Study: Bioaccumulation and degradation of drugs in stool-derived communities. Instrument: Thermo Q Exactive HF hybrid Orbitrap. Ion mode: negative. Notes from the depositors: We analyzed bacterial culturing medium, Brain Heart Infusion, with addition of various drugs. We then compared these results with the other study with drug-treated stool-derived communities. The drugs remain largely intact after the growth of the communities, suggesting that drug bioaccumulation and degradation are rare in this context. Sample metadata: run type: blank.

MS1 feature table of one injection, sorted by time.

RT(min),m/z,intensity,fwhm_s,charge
1.83,459.0473,2.2e4,4,-
1.83,393.0381,2.4e4,3,-
1.84,385.8448,5.5e4,25,-
1.84,200.9497,3.5e4,6,-
1.84,208.9732,2.9e4,4,-
1.84,109.0286,2.2e4,2,-
1.84,68.9959,2.1e4,4,-
1.84,124.9833,2.1e4,3,-
1.84,308.8639,4.7e4,9,-
1.84,317.0429,3.0e4,5,-
1.84,116.9201,2.7e4,15,-
1.84,291.0284,2.5e4,4,-
1.85,113.0068,2.1e5,7,-
1.85,101.9329,2.6e4,3,-
1.85,360.8953,2.5e4,3,-
1.85,408.8233,1.0e5,35,-
1.85,260.9705,8.3e4,6,-
1.85,99.0443,4.7e4,7,-
1.85,311.0156,3.4e4,23,-
1.85,265.1480,2.6e4,6,-
1.85,157.0694,2.5e4,11,-
1.85,342.8350,2.4e4,1,-
1.86,281.0053,3.7e4,3,-
1.86,187.0417,3.3e4,6,-
1.86,415.0216,3.0e4,21,-
1.86,238.9948,2.6e4,2,-
1.86,269.0421,2.5e4,2,-
1.86,345.0181,2.3e4,2,-
1.86,349.0496,2.1e4,3,-
1.86,375.0275,2.1e4,3,-
1.86,112.9637,2.0e5,2,-
1.86,112.9894,5.8e4,6,-
1.86,297.0368,3.4e4,9,-
1.86,169.0864,3.2e4,5,-
1.86,199.0019,3.1e4,3,-
1.86,250.9415,2.8e4,3,-
1.86,387.0103,2.8e4,2,-
1.86,103.9757,2.6e4,3,-
1.86,159.0850,2.3e4,3,-
1.86,221.9028,2.3e4,2,-
1.86,272.9996,2.3e4,3,-
1.86,477.0384,2.1e4,5,-
1.87,175.9807,1.1e5,25,-
1.87,388.8417,1.0e5,28,-
1.87,287.0137,2.8e4,5,-
1.87,113.0068,2.0e5,2,-
1.87,173.1039,4.7e4,20,-
1.87,233.0041,2.9e4,6,-
1.87,229.0097,2.8e4,4,-
1.87,411.0294,2.6e4,4,-
1.87,163.0143,2.5e4,3,-
1.88,164.0347,3.4e4,23,-
1.88,334.9973,2.6e4,4,-
1.88,148.9182,5.8e4,26,-
1.88,488.7665,3.0e4,10,-
1.88,92.0245,2.8e4,5,-
1.88,342.8358,2.5e4,2,-
1.88,399.0273,2.4e4,2,-
1.89,260.9164,4.4e4,28,-
1.89,365.0076,3.0e4,8,-
1.89,137.0237,6.5e4,6,-
1.89,124.9832,2.6e4,3,-
1.89,404.8465,2.5e4,1,-
1.89,187.9284,2.5e4,3,-
1.89,212.9105,2.6e4,4,-
1.89,124.9543,2.5e4,4,-
1.89,240.8707,2.4e4,2,-
1.89,297.0190,2.4e4,2,-
1.89,115.0029,2.1e4,5,-
1.90,248.5817,3.8e4,5,-
1.90,196.9209,3.8e4,16,-
1.90,329.0252,2.7e4,2,-
1.90,256.9206,2.7e4,9,-
1.90,101.9329,2.3e4,4,-
1.90,244.9856,2.2e4,4,-
1.91,217.0127,3.7e4,8,-
1.91,325.0309,2.3e4,2,-
1.91,421.0324,2.2e4,3,-
1.91,157.0500,2.8e4,6,-
1.91,233.9358,2.6e4,6,-
1.91,148.9420,2.5e4,3,-
1.91,88.9871,2.4e4,2,-
1.91,419.0334,2.3e4,2,-
1.91,387.8425,7.0e4,31,-
1.91,190.8794,5.1e4,10,-
1.91,289.8856,3.6e4,18,-
1.91,146.9063,3.5e4,4,-
1.91,347.0165,3.4e4,15,-
1.91,401.0255,2.8e4,11,-
1.91,463.0221,2.8e4,4,-
1.91,333.0012,2.7e4,4,-
1.91,227.1036,2.7e4,3,-
1.91,263.0146,2.6e4,2,-
1.91,269.0229,2.6e4,4,-
1.91,291.0287,2.5e4,2,-
1.91,405.0175,2.4e4,6,-
1.91,269.0418,2.3e4,3,-
1.91,437.0242,2.2e4,4,-
1.92,151.0255,3.5e4,2,-
1.92,377.0442,2.8e4,6,-
1.92,192.9283,1.4e5,34,-
1.92,311.1036,6.8e4,2,-
1.92,260.1062,3.2e4,2,-
1.92,157.0361,3.1e4,2,-
1.92,359.0166,2.4e4,5,-
1.92,151.0006,2.2e4,3,-
1.92,355.0037,2.2e4,2,-
1.92,177.0624,1.9e5,3,-
1.92,159.0293,3.1e4,4,-
1.92,363.8762,2.3e4,4,-
1.93,245.0503,4.2e4,2,-
1.93,351.0449,2.9e4,6,-
1.94,248.0800,1.2e5,3,-
1.94,497.1678,9.3e4,3,1
1.94,167.0337,4.1e4,2,-
1.94,286.9962,3.4e4,12,-
1.94,397.0137,3.4e4,13,-
1.94,156.0297,2.7e4,8,-
1.94,234.1579,2.5e4,14,-
1.94,404.8465,2.4e4,2,-
1.94,295.0412,2.4e4,3,-
1.94,206.9883,2.3e4,3,-
1.94,274.9964,3.6e4,5,-
1.94,118.9918,3.5e4,13,-
1.94,241.0721,3.2e4,4,-
1.94,210.9996,2.9e4,3,-
1.94,297.0369,2.6e4,3,-
1.94,337.8616,2.4e4,2,-
1.94,433.0489,2.2e4,2,-
1.94,113.0079,1.6e5,1,-
1.94,555.2209,5.6e4,3,-
1.94,343.0217,3.1e4,7,-
1.94,274.8906,2.3e4,3,-
1.94,379.0226,2.2e4,4,-
1.94,248.9217,2.1e4,5,-
1.95,72.9922,9.6e4,31,-
1.95,317.0430,3.3e4,2,-
1.95,153.0299,3.0e4,11,-
1.95,94.9162,2.6e4,4,-
1.95,104.0246,2.5e4,3,-
1.95,240.1037,2.5e4,2,-
1.95,391.0233,2.4e4,3,-
1.95,265.0304,2.4e4,3,-
1.95,145.0864,2.1e4,3,-
1.96,127.0029,3.1e4,6,-
1.96,198.9540,3.0e4,3,-
1.96,313.0117,2.8e4,5,-
1.96,291.0288,2.7e4,2,-
1.96,364.8723,2.5e4,17,-
1.96,367.0212,2.5e4,14,-
1.96,118.0403,2.5e4,4,-
1.96,190.0505,2.4e4,2,-
1.96,190.8582,2.2e4,4,-
1.96,285.0310,8.1e4,11,-
1.96,194.9050,7.6e4,40,-
1.96,194.9239,5.8e4,35,-
1.96,179.9022,2.6e4,4,-
1.96,251.0208,2.5e4,4,-
1.96,267.8744,2.5e4,6,-
1.96,320.7783,2.4e4,6,-
1.96,433.0321,2.1e4,3,-
1.96,341.8360,4.5e4,28,-
1.96,223.9084,3.5e4,18,-
1.96,119.0243,3.0e4,5,-
1.96,335.8621,2.7e4,4,-
1.96,294.8306,2.5e4,2,-
1.96,240.8707,2.2e4,2,-
1.97,378.8105,5.5e4,25,-
1.97,234.0343,5.1e4,5,-
1.97,375.0282,3.3e4,6,-
1.97,143.0707,2.8e4,4,-
1.97,149.9938,2.4e4,7,-
1.98,94.0290,3.6e4,27,-
1.98,263.0349,2.5e4,7,-
1.98,145.0075,2.4e4,5,-
1.98,419.0331,2.1e4,3,-
1.98,124.9542,2.9e4,2,-
1.99,165.0220,1.1e5,9,-
1.99,369.0191,3.2e4,13,-
1.99,317.0231,3.2e4,3,-
1.99,94.9242,3.1e4,2,-
1.99,126.0189,2.8e4,5,-
1.99,263.0142,2.6e4,3,-
1.99,417.0372,2.4e4,5,-
1.99,447.0281,2.2e4,7,-
1.99,385.8738,1.0e5,40,-
1.99,215.0093,2.1e4,4,-
1.99,197.8894,1.3e5,36,-
1.99,94.9798,8.7e4,16,-
1.99,315.0102,3.2e4,21,-
1.99,119.0535,2.4e4,8,-
1.99,207.1388,2.3e4,3,-
1.99,155.8735,2.2e4,5,-
2.00,221.0817,3.0e4,12,-
2.00,265.0110,2.7e4,4,-
2.00,123.0192,2.5e4,14,-
2.00,321.8723,2.2e4,3,-
2.00,162.8001,2.5e4,7,-
2.00,190.9932,2.4e4,4,-
2.00,262.8540,2.3e4,3,-
